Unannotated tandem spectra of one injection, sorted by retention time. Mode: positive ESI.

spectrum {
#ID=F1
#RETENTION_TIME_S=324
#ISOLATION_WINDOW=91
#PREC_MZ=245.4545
ProductMz;I [%]
106.0300;15
141.9557;24
149.0220;46
155.0023;16
182.9587;33
190.9329;14
201.0063;19
202.0091;14
205.0831;34
207.0314;37
208.9414;20
208.9948;18
214.9137;15
215.1217;13
217.1055;25
223.0620;100
223.9847;31
224.0606;17
224.1255;16
230.8884;15
239.0863;20
249.0500;16
267.0609;42
269.9563;19
279.1583;46
281.0486;44
291.6319;35
477.2332;48
}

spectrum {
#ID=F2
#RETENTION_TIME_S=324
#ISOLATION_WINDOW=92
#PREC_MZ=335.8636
ProductMz;I [%]
120.0775;11
166.0841;14
272.8760;6
281.0477;100
282.0486;28
283.0447;17
297.0804;62
298.0811;19
299.0641;22
300.0728;5
301.1390;27
302.1417;4
308.0859;13
312.0049;15
313.9009;6
346.6656;19
347.1710;4
355.0641;7
357.0648;4
357.6503;4
365.6440;9
370.2072;4
371.1010;8
372.2166;6
428.1841;5
510.2274;8
527.2505;15
528.2543;4
}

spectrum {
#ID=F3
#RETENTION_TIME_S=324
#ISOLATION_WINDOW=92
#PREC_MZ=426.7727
ProductMz;I [%]
179.0449;7
228.1292;8
272.1730;7
386.1957;10
388.2125;100
389.2135;30
390.2184;10
406.2244;6
415.2244;6
421.1045;11
435.2009;8
435.5273;6
437.9003;7
441.7918;7
443.1891;7
444.1784;7
445.2140;5
446.2541;20
447.2681;6
462.2374;84
462.7403;43
463.2345;8
464.9322;7
465.1006;9
465.2559;7
696.3398;14
697.3271;5
810.3903;11
}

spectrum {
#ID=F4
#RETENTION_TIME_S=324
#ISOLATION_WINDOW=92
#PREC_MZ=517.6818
ProductMz;I [%]
129.0995;12
182.0772;16
199.0670;18
279.1311;72
279.1684;10
280.1362;12
371.7892;12
439.8031;14
441.7985;100
442.7967;30
443.7987;21
445.7901;46
446.7908;12
449.7932;11
459.8050;15
477.2296;55
477.2523;11
478.2314;13
482.8271;11
487.7772;53
488.2784;43
489.2655;11
502.6969;10
506.2718;12
557.7109;11
557.9113;21
687.2697;10
704.2985;12
}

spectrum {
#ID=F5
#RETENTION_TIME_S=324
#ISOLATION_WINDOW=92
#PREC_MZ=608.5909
ProductMz;I [%]
159.0755;12
179.0474;35
246.1047;9
280.0929;67
281.0965;10
393.1749;11
441.7985;10
477.2281;38
500.8480;11
559.9001;14
602.3256;9
633.3073;100
633.8138;53
634.3051;20
644.7979;12
772.4003;10
873.4261;19
921.4383;55
922.4416;24
986.5232;85
987.5214;31
988.5298;18
1020.4941;14
1021.5146;16
1043.5353;9
1087.5797;50
1088.5909;18
1107.5406;27
}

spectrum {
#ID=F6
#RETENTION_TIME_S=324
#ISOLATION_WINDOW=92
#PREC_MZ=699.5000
ProductMz;I [%]
129.1001;12
136.0718;14
243.1065;13
366.1371;15
371.1956;13
411.1648;25
510.2254;43
540.5449;12
573.7468;11
626.2230;12
631.6300;15
659.2981;11
664.3517;18
666.2968;15
674.3198;39
675.3251;30
689.2913;12
692.3297;100
693.3271;43
694.3173;15
697.3774;13
705.3312;13
712.3306;13
714.3069;15
715.3156;17
730.2674;19
1044.5698;11
1107.5500;16
}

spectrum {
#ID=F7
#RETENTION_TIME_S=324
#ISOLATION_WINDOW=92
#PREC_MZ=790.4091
ProductMz;I [%]
548.0891;28
550.5549;28
602.3366;33
617.6144;30
618.6584;63
631.6469;30
633.7258;27
635.6151;34
637.6401;30
644.4779;44
647.5048;76
655.1227;27
668.6851;55
670.3702;31
698.9918;32
700.5540;28
705.5494;32
706.7335;32
728.5449;27
749.3936;47
750.3829;29
752.2721;29
772.3484;37
780.4271;30
802.4399;100
808.3993;30
810.3730;38
831.3986;29
}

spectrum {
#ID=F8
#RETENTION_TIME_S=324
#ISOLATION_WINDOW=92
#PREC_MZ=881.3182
ProductMz;I [%]
550.5840;14
644.5652;22
672.2936;14
690.6589;13
695.0690;16
697.5853;16
698.5092;16
711.4107;16
711.6168;13
716.5630;13
735.3783;18
737.5811;14
738.5847;14
738.8461;16
747.5465;14
778.5665;13
861.4260;16
866.3677;18
877.9396;14
923.4686;100
923.5233;20
924.4680;41
929.1541;14
1060.3474;16
1172.4752;20
1173.4854;20
1174.4885;14
1183.3394;20
}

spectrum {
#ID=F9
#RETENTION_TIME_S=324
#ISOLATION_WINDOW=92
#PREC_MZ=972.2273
ProductMz;I [%]
572.6287;79
601.6003;54
686.2698;76
687.2731;58
704.3251;84
705.3084;66
738.4568;56
744.5737;60
745.6451;90
752.5350;60
760.4778;53
761.4898;68
766.4487;61
775.4602;77
779.5171;100
789.0999;58
791.6940;78
792.5438;58
796.2764;70
797.4944;54
817.4166;63
820.5413;71
829.5369;71
830.4553;71
945.4493;76
946.5076;59
956.4547;68
1004.3991;79
}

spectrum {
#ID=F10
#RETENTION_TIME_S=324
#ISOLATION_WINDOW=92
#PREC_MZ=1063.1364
ProductMz;I [%]
728.4198;45
758.4990;39
772.6860;33
775.4191;60
784.4848;57
785.3684;100
787.4853;33
789.6010;47
795.2880;34
800.9933;34
826.5605;34
848.3744;35
856.4149;35
861.4899;35
866.4245;42
875.4869;53
880.4055;53
883.5861;42
884.3248;35
890.0849;35
909.4648;36
913.4991;36
925.5573;36
945.4385;37
948.4204;37
1043.6260;38
1076.4297;62
1095.6132;39
}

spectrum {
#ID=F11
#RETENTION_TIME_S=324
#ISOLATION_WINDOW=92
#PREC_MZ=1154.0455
ProductMz;I [%]
754.3545;42
806.5673;52
849.9152;44
853.6409;71
896.5367;100
902.4205;55
908.3365;46
910.8969;55
915.4484;55
917.4998;46
918.4912;69
918.5295;64
921.5220;74
933.7896;46
936.2416;46
940.0506;47
943.4251;65
955.3978;56
957.4812;47
961.3701;47
972.2169;47
975.3372;47
983.3845;48
987.2160;43
991.3284;76
1007.4168;48
1036.2236;49
1119.5028;41
}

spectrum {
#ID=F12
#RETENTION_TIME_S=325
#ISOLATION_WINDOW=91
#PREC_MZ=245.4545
ProductMz;I [%]
106.0294;40
141.9562;15
149.0195;39
155.0016;12
182.9582;25
190.9309;12
199.0693;20
201.0056;13
205.0833;25
207.0288;27
208.9404;14
214.9142;11
217.1036;34
223.0620;80
223.9860;25
224.0618;14
225.0558;10
239.0882;17
267.0591;27
279.1598;60
281.0478;38
282.0490;11
284.1564;14
291.6313;91
292.1331;21
312.1556;10
477.2318;100
478.2322;29
}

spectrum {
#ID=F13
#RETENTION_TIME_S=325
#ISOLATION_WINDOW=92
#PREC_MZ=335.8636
ProductMz;I [%]
106.0300;9
120.0776;13
166.0843;15
272.1671;8
281.0484;100
282.0457;26
283.0468;20
297.0800;66
298.0785;19
299.0692;31
301.1392;26
308.0864;17
310.1730;25
310.6766;11
312.0070;18
313.9004;7
321.1426;15
321.4850;7
346.6682;19
347.1742;6
355.0669;10
365.6409;10
370.2188;7
371.0976;11
477.2334;7
478.2311;13
510.2285;6
527.2549;12
}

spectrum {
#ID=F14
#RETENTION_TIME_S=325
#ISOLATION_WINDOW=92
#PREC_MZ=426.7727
ProductMz;I [%]
133.0568;5
228.1317;5
272.1681;6
342.1759;2
388.2120;11
389.2191;2
401.7133;6
412.7072;3
435.2288;9
436.2344;2
445.2124;4
453.7249;4
462.2379;100
462.7397;46
463.2388;13
463.7495;2
464.9318;2
465.0907;4
465.2596;3
473.2289;3
582.2988;6
696.3423;21
697.3458;7
776.3314;3
793.3578;3
810.3807;11
811.3804;3
}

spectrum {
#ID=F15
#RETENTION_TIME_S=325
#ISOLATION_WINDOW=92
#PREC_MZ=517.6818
ProductMz;I [%]
129.1010;8
136.0724;6
182.0764;10
199.0687;33
279.1334;26
279.1673;15
284.1566;8
312.1526;7
371.7960;8
441.8003;54
442.7972;21
443.7985;12
445.7877;26
446.7952;7
459.8034;9
477.2291;100
478.2329;22
479.2329;7
481.2101;12
486.2507;6
487.7805;17
488.2729;20
506.2733;7
510.2415;8
557.7131;12
557.9090;14
558.1133;12
558.3141;10
}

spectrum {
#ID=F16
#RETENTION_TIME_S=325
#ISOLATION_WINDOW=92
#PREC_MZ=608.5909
ProductMz;I [%]
159.0742;7
179.0451;13
199.0672;18
279.1634;8
280.0950;26
284.1601;7
355.0683;9
477.2321;100
478.2369;20
494.6800;6
499.2090;8
500.8468;9
533.2499;7
568.2471;6
621.2940;8
632.7427;6
633.3105;25
633.8113;23
644.2939;7
829.4475;8
921.4322;13
922.4404;11
958.5321;6
986.5184;23
987.5224;9
1087.5643;18
1088.5723;9
1107.5333;12
}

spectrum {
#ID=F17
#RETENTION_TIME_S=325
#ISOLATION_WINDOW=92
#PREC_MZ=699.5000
ProductMz;I [%]
129.1020;12
355.0663;12
410.1766;19
510.2281;21
527.2454;14
559.7109;15
621.6225;12
623.3299;12
629.3062;12
648.5951;12
666.3368;14
670.3738;17
674.3196;37
676.3273;15
686.2905;14
688.3384;13
692.3394;100
693.3329;22
693.3639;16
696.3450;38
697.3539;15
697.4116;12
714.3211;20
719.3959;13
726.2943;13
888.4460;16
1107.5454;18
1132.4989;12
}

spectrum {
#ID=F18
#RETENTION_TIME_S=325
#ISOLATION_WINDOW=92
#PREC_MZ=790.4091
ProductMz;I [%]
252.1308;15
343.1606;15
515.2760;53
516.2791;18
539.2735;20
542.6756;22
602.3104;15
616.3540;14
644.6219;16
652.3678;33
653.3621;16
670.3761;14
671.3837;25
695.5275;13
784.4103;15
802.3856;17
802.4247;100
802.4515;85
803.4290;52
803.4645;16
804.4457;16
810.3742;20
811.3848;17
812.3871;12
821.3474;12
824.4088;39
826.4101;14
1059.4091;12
}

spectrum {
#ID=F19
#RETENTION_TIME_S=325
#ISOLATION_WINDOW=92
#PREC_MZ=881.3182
ProductMz;I [%]
489.2491;3
589.6603;3
664.0562;3
666.5566;3
669.6665;4
676.7677;5
686.2529;3
691.5535;3
695.4534;4
700.3154;4
718.4862;4
724.5978;3
736.2557;4
767.5895;4
771.5244;4
796.3292;3
840.3588;3
877.4277;3
899.5383;3
923.4699;100
923.5072;31
924.4714;53
924.5038;23
925.4738;21
925.5095;4
926.4679;7
927.4844;3
1073.5117;3
}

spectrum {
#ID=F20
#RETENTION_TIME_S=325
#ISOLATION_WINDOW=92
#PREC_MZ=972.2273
ProductMz;I [%]
573.8032;45
694.4797;43
699.5556;43
708.5361;46
713.6968;43
719.0343;56
719.4901;44
723.4358;44
738.4330;69
764.6119;58
771.7155;58
778.5289;71
783.5774;52
789.3872;91
797.4392;52
802.5295;49
814.4692;66
818.6420;47
833.6852;54
834.5483;60
911.5150;63
939.4405;57
945.4261;61
945.4570;100
958.5104;43
967.4406;43
968.4210;87
977.4863;98
}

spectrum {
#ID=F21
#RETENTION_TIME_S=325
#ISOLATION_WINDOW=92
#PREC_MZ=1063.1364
ProductMz;I [%]
750.4370;64
795.5090;44
797.6256;58
832.2969;67
835.9677;67
841.3178;45
847.4064;38
851.8397;38
855.6169;38
863.2996;68
864.1870;38
865.3433;38
872.8619;38
875.2056;38
889.4755;100
898.6456;39
904.3543;70
910.1774;47
912.3165;70
918.4350;39
925.3727;47
926.5065;71
927.3707;47
940.7754;40
954.4191;40
966.3265;40
993.3927;41
1075.6501;42
}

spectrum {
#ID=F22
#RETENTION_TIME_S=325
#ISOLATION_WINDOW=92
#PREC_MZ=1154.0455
ProductMz;I [%]
697.5383;48
770.4578;50
775.5807;80
813.5497;82
837.3854;78
870.4591;53
871.4020;96
871.8104;53
875.3989;53
882.5645;96
889.7782;64
890.2056;54
906.4319;54
911.3517;65
912.3610;54
912.5498;54
912.8107;65
919.3035;76
928.5475;55
940.4695;88
946.2625;55
953.4236;100
968.3855;90
1021.4139;46
1046.8259;47
1097.9003;60
1150.5603;61
1164.6345;49
}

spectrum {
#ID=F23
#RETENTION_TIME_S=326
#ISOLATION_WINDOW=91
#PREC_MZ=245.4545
ProductMz;I [%]
106.0294;41
120.0801;8
141.9559;8
149.0198;22
154.9993;6
182.9580;14
190.9325;7
199.0676;24
205.0831;10
207.0289;15
208.9421;7
214.9133;8
217.1049;13
223.0616;37
223.9832;11
239.0853;11
249.0490;7
267.0598;19
279.1607;30
280.7976;20
281.0497;20
281.1292;7
284.1565;20
291.6315;92
292.1346;23
312.1501;8
477.2310;100
478.2325;26
}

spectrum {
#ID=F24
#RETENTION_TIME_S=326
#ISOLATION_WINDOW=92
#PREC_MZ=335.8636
ProductMz;I [%]
106.0289;10
120.0776;12
136.0731;9
166.0839;9
272.1691;14
281.0473;100
282.0507;25
283.0467;14
284.1562;7
292.1336;12
297.0797;68
298.0798;21
299.0680;23
301.1397;24
308.0834;12
310.1746;89
310.6743;32
312.0056;14
312.1527;7
313.9027;8
321.1454;38
321.4774;17
321.8102;10
355.0627;6
371.0955;10
477.2311;8
478.2306;19
527.2500;8
}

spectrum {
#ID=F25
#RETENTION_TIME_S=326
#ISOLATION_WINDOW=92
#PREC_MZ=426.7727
ProductMz;I [%]
133.0582;5
228.1325;6
272.1682;6
396.2085;2
401.7155;8
402.2141;3
412.7040;4
420.6921;3
435.2307;8
445.2165;4
453.7216;4
462.2393;100
462.7413;42
463.2420;12
463.7424;2
473.2230;3
582.2966;6
583.3012;2
670.3706;3
696.3416;19
697.3437;7
793.3547;2
810.3826;10
811.3853;4
821.3533;3
}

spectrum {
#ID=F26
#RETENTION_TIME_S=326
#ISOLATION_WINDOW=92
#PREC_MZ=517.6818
ProductMz;I [%]
199.0682;33
279.1333;13
279.1654;12
284.1561;6
312.1497;6
371.7982;6
441.7950;43
442.7965;16
443.7949;10
445.7922;18
449.7931;6
459.8091;8
474.2232;6
477.2318;100
478.2331;27
479.2342;7
481.2100;29
481.7113;9
482.8199;8
484.2207;6
488.2621;11
488.6931;5
489.2009;7
500.1834;5
504.2548;5
536.2399;6
557.9132;8
558.3185;5
}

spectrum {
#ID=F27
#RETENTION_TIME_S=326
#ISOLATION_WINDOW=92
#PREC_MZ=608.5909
ProductMz;I [%]
199.0673;21
279.1682;9
280.0957;10
284.1581;6
312.1600;7
477.2304;100
478.2359;18
481.7193;6
500.8462;5
502.6470;5
532.7299;6
535.6113;5
540.6922;5
555.6315;5
588.2572;5
599.3447;5
619.3365;8
619.3555;5
620.3444;8
633.3113;14
633.8132;5
651.3043;6
873.4460;8
921.4323;9
986.5152;13
987.5157;6
1087.5719;10
1108.5453;9
}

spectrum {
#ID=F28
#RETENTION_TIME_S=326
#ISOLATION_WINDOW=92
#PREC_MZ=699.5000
ProductMz;I [%]
182.0800;34
442.2247;40
510.2356;35
522.2628;35
593.2225;28
595.7735;38
599.8322;30
625.5919;34
652.3627;58
653.3651;53
657.2929;29
657.4091;46
658.3940;29
658.4274;31
666.2980;42
670.3755;100
671.3765;44
674.3235;59
679.3174;39
692.3281;54
692.3586;67
693.3481;41
696.3362;97
696.3616;49
698.3674;28
700.3567;28
714.3020;45
813.3453;35
}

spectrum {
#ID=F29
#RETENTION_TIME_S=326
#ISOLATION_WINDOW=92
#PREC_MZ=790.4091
ProductMz;I [%]
270.1447;4
383.2231;6
498.2555;5
515.2769;32
516.2864;5
521.2671;6
522.2722;4
539.2818;11
557.2823;7
602.3095;10
635.3548;3
642.3758;4
652.3596;18
653.3790;6
670.3737;15
671.3760;6
776.3265;3
784.4188;4
785.4049;6
802.4235;100
803.4276;42
804.4425;6
805.4225;4
810.3771;12
824.4003;15
824.4371;8
825.3864;4
825.4233;3
}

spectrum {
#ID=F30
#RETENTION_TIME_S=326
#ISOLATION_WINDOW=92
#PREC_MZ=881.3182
ProductMz;I [%]
861.4333;3
923.4696;100
924.4662;38
924.5002;17
925.4721;13
926.4706;2
1072.4287;2
}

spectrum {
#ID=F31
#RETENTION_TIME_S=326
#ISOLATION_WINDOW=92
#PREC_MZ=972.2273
ProductMz;I [%]
441.7980;14
575.1445;17
699.5165;16
709.6523;21
720.5677;18
721.4672;16
737.1132;19
741.5062;23
745.5101;16
768.5721;17
778.6166;30
781.0207;15
789.2391;15
805.2570;20
812.5104;15
816.6429;15
817.4315;18
818.4579;15
824.4856;18
825.5001;20
885.4565;16
887.4086;16
888.2686;16
924.4641;21
945.4458;100
946.4458;48
961.4083;27
967.4615;32
}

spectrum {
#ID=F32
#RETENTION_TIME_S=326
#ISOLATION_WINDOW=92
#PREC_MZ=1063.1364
ProductMz;I [%]
718.6445;42
719.7104;57
739.2488;47
766.6831;55
769.5146;40
787.3887;59
789.5745;44
801.3698;45
822.5088;76
838.4960;61
847.4043;69
856.9668;46
857.3829;50
857.4376;54
875.5587;39
876.4233;39
877.4630;39
903.4703;63
925.3854;80
936.1589;40
949.2802;41
951.2890;41
987.8762;41
999.3705;100
1017.3737;76
1025.3650;68
1140.1893;45
1180.7959;45
}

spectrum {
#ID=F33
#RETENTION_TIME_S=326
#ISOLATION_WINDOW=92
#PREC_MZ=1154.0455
ProductMz;I [%]
739.2137;37
766.5026;38
818.5323;39
825.8330;52
828.5574;58
840.3953;59
844.9409;46
864.4903;53
872.3254;100
875.6024;40
898.2877;51
908.9874;41
909.1843;61
940.8377;69
956.3419;35
960.3439;52
967.3417;35
981.7656;35
985.4389;64
988.8850;64
992.3306;36
995.7178;36
1000.3452;43
1015.3411;79
1021.3442;36
1041.9536;36
1076.7189;37
1131.5254;53
}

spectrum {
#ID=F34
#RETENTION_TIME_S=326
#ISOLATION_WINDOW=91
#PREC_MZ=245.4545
ProductMz;I [%]
106.0300;38
141.9548;9
149.0206;16
182.9578;12
199.0684;24
205.0806;10
207.0279;14
214.9154;8
217.1051;13
223.0615;35
223.9870;10
230.8878;9
239.0844;8
246.8598;8
249.0529;9
267.0594;14
272.1774;8
279.1616;33
280.7980;37
281.0464;16
281.1302;8
284.1566;20
291.6315;69
292.1358;18
312.1513;11
364.1459;7
477.2310;100
478.2328;27
}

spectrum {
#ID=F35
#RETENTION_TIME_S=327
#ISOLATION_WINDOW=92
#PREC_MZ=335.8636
ProductMz;I [%]
106.0294;13
120.0791;9
136.0723;9
272.1690;16
281.0474;75
282.0467;16
283.0464;13
284.1604;7
291.6292;7
292.1332;12
297.0792;51
298.0804;16
299.0654;19
301.1358;20
308.0844;11
310.1742;100
310.6751;31
312.0078;10
312.1557;6
321.1401;54
321.4776;23
324.1573;7
326.1564;6
326.4695;9
326.7981;6
424.6679;7
477.2300;20
478.2335;20
}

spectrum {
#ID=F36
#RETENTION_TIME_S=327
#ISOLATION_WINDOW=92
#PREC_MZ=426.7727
ProductMz;I [%]
133.0581;6
228.1317;5
272.1689;4
396.2074;5
401.7155;11
402.2183;4
412.7060;6
413.2053;2
420.6897;5
435.2313;7
445.2113;4
453.7216;3
462.2400;100
462.7405;40
463.2410;13
463.7470;3
473.2256;4
557.2878;2
582.3018;5
652.3570;2
670.3763;4
696.3420;17
697.3459;7
793.3574;3
810.3818;8
811.3865;3
821.3536;2
}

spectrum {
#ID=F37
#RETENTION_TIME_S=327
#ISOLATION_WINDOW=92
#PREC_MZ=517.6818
ProductMz;I [%]
199.0697;25
279.1313;25
279.1654;12
284.1580;4
371.7939;5
439.7991;6
441.7986;36
442.7970;14
443.8040;8
445.7942;14
446.7896;4
459.8053;7
474.2258;4
477.2299;100
478.2313;25
479.2402;8
481.2099;17
481.7090;7
482.2161;3
482.8181;4
484.2200;3
487.7782;3
488.2706;6
488.6924;5
489.2003;9
489.2578;4
490.2791;4
557.2910;6
}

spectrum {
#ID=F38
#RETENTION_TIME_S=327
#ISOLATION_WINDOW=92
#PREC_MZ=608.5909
ProductMz;I [%]
199.0687;11
279.1668;6
284.1564;7
312.1570;4
443.2242;2
477.2301;49
478.2357;11
499.2119;3
500.8474;2
559.8963;4
570.2894;2
571.2977;2
588.3098;2
599.3464;100
600.3486;32
601.3415;3
601.3672;4
604.3168;2
619.3356;3
621.3268;3
622.3128;2
633.3141;5
633.8196;2
647.3090;16
648.3094;3
648.3420;2
652.3105;3
986.5086;2
}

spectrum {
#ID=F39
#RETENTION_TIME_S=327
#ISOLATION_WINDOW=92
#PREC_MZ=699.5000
ProductMz;I [%]
129.1005;20
136.0727;20
187.1430;18
521.2630;20
521.2837;22
539.2798;31
557.7017;18
590.5785;23
632.6284;19
634.3468;22
652.3620;100
657.4020;23
666.3054;18
668.3412;27
669.3007;28
670.3713;71
671.3472;20
671.3798;21
673.2589;21
687.3278;46
692.3314;24
693.3414;17
696.3353;96
696.4092;18
697.3470;30
697.3871;25
711.3074;18
711.3980;22
}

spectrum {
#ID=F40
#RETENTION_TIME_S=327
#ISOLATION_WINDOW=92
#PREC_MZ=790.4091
ProductMz;I [%]
215.1400;3
270.1448;4
383.2262;3
456.2409;3
498.2575;4
515.2800;33
516.2756;6
521.2692;6
522.2656;3
539.2817;8
540.2841;3
557.2919;6
602.3137;6
634.3466;6
652.3637;12
653.3531;4
670.3715;16
671.3781;6
785.4075;2
793.3597;3
802.4278;100
803.4333;40
804.4216;10
810.3955;3
811.3926;4
824.4056;20
825.4153;6
826.4088;3
}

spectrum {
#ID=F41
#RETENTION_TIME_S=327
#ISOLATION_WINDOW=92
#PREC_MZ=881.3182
ProductMz;I [%]
633.2997;2
692.3687;2
766.3331;3
833.3149;2
846.3782;3
923.4711;100
923.5705;2
924.4698;60
925.4654;22
926.4887;3
927.4802;2
}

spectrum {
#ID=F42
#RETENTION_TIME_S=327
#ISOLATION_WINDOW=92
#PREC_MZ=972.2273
ProductMz;I [%]
626.4409;36
668.9314;31
741.5181;31
745.4744;26
766.4039;64
768.4386;30
776.4597;30
787.2330;27
789.3524;49
790.2473;34
804.6107;41
812.2310;34
829.9029;28
830.3945;49
831.8035;31
833.4447;35
837.6413;28
869.3477;32
878.2149;27
917.3694;31
945.4564;74
945.4911;28
946.4404;100
947.4388;63
961.4419;30
967.4252;56
968.4534;30
979.4175;34
}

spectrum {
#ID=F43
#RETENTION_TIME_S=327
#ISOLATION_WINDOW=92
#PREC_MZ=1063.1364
ProductMz;I [%]
724.4745;60
762.9185;41
785.6658;41
790.4496;52
795.9415;42
800.1151;56
801.4843;49
802.3572;56
823.3850;64
831.2487;64
833.9698;43
839.5403;100
847.3888;36
848.3763;43
865.6456;36
871.0483;58
878.3252;37
902.4267;37
904.1362;52
905.2851;37
907.7990;37
920.6269;60
921.2172;52
929.6784;38
930.5200;60
934.3582;38
938.4731;38
1027.5596;71
}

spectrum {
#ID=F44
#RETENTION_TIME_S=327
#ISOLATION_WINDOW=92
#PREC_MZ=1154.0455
ProductMz;I [%]
712.5086;65
739.2447;100
805.3953;60
815.9037;60
829.1266;60
851.5515;77
874.8616;83
878.4373;62
881.6497;52
893.4819;52
915.3570;53
926.3607;75
927.4424;53
942.4861;97
945.4578;54
951.3549;54
955.4072;97
967.5611;98
970.4136;87
976.4384;55
980.6338;55
1006.3539;100
1026.3418;67
1027.4087;56
1036.3185;68
1049.4844;91
1062.4954;57
1108.4056;58
}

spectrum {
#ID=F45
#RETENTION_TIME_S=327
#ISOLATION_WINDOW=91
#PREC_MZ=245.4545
ProductMz;I [%]
106.0303;36
120.0788;7
141.9560;10
149.0211;13
182.9605;12
199.0683;23
205.0837;11
207.0276;13
208.9985;8
213.1071;7
214.9133;7
217.1041;9
223.0606;31
223.9845;10
239.1199;7
246.8584;7
267.0589;13
279.1648;29
280.7982;29
281.0488;12
281.1294;10
284.1590;15
286.1155;8
291.6325;74
292.1328;20
312.1542;9
477.2311;100
478.2340;27
}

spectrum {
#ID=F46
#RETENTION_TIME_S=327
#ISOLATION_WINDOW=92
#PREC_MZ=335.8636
ProductMz;I [%]
175.1159;37
183.1097;27
211.1033;10
281.0484;72
282.0479;20
283.0485;12
288.1984;23
292.1371;18
297.0790;52
298.0803;11
299.0659;22
300.1772;100
300.6759;31
301.1377;19
308.0847;11
310.1743;69
310.6788;19
312.0039;11
312.1526;26
319.1502;30
321.1425;34
321.4779;11
324.1617;20
326.1586;14
327.1368;19
389.2467;56
425.2357;11
478.2345;17
}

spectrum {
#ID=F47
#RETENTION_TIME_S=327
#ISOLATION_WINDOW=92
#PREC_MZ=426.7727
ProductMz;I [%]
133.0584;10
157.1305;7
185.1252;6
228.1306;5
272.1672;5
327.6937;17
328.1921;6
389.2451;4
396.2072;10
401.7162;15
402.2184;6
412.7062;6
419.7534;14
420.2553;6
420.6885;6
435.2297;6
462.2396;100
462.7417;46
463.2393;12
486.2867;5
582.2996;6
654.3763;19
655.3811;6
662.3860;4
670.3694;5
696.3422;18
697.3438;7
810.3816;9
}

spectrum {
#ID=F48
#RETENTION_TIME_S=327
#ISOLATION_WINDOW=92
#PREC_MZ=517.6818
ProductMz;I [%]
199.0686;23
215.1351;3
279.1308;93
280.1335;13
284.1550;6
312.1503;4
316.1838;4
371.7885;3
439.8063;5
441.7964;28
442.7985;11
443.7921;5
445.7916;13
446.7888;4
459.8040;6
477.2287;100
478.2349;27
479.2418;21
480.2436;5
481.2122;9
482.8221;5
488.2661;5
489.1938;5
506.2710;4
534.3059;23
535.3104;7
557.2890;5
558.3018;5
}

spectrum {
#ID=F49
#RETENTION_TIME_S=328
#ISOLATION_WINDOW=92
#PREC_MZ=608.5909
ProductMz;I [%]
477.2318;4
599.3483;100
600.3497;30
601.3483;6
}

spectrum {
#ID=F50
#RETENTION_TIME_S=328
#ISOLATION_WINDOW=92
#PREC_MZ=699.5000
ProductMz;I [%]
496.3044;38
521.2843;43
536.1271;31
539.2803;43
549.2046;45
557.2818;33
593.2694;39
599.3530;51
609.2430;39
610.2358;55
615.2572;41
634.3472;72
652.3634;97
653.3611;39
656.3832;32
657.4178;35
662.3831;100
662.4034;70
663.3828;37
668.2874;42
669.2888;70
670.3758;95
674.2482;36
696.3336;92
710.3858;36
711.3218;48
722.3099;29
1073.5144;31
}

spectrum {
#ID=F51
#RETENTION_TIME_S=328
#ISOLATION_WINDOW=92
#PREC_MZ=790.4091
ProductMz;I [%]
252.1293;3
270.1409;3
383.2316;6
486.2937;4
498.2526;4
515.2739;27
516.2740;6
521.2612;6
539.2778;7
557.2855;7
584.2960;3
602.3077;5
603.3032;5
634.3443;4
652.3601;12
654.3747;5
670.3723;17
671.3815;6
784.4108;7
785.3953;3
802.4277;100
803.4240;39
804.4221;8
804.4483;4
810.3925;3
824.3997;17
825.4069;9
838.4989;47
}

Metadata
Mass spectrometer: TripleTOF 6600
